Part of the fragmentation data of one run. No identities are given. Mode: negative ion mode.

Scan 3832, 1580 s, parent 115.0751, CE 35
71.012 28
71.049 24
115.075 100

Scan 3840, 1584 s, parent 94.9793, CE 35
76.969 100
94.979 91

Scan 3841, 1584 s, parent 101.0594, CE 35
56.994 2
60.992 1
82.969 1
101.059 100

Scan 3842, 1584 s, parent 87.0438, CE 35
50.953 4
64.484 5
71.167 4
87.044 100

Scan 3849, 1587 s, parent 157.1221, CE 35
54.079 1
113.059 14
113.095 2
130.040 3
147.904 2
157.122 100

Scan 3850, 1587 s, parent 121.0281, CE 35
79.956 52
93.033 25
94.992 14
121.028 100

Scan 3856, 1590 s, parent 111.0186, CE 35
50.014 13
111.019 100

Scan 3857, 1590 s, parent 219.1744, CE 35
126.058 1
219.175 100

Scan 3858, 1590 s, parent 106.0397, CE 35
64.018 10
65.013 13
106.040 100

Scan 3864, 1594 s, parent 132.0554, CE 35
52.835 7
52.877 6
68.166 9
74.405 8
85.536 8
97.860 8
106.039 9
115.919 100

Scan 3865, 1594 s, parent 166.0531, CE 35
79.956 34
80.964 3
166.053 100

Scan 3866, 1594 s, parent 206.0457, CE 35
79.956 7
166.053 100
188.204 2

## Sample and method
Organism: Mus musculus
Acquired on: Thermo Q Exactive Orbitrap
Study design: Atlas of fetal mouse metabolism during mid-to-late gestation in normal and diabetic (Akita) pregnancy using 13C-glucose infusion. Fetal tissues were harvested at several embryonic days and infusion time points. This dataset covers placenta samples from wild type and Akita dams.
Run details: material: placenta; method: HILIC, polarity switching, 13C-glucose tracing; genotype: wild type; chromatography: HILIC; SeQuant ZIC-HILIC (150 x 2.1mm,5um)
Dataset: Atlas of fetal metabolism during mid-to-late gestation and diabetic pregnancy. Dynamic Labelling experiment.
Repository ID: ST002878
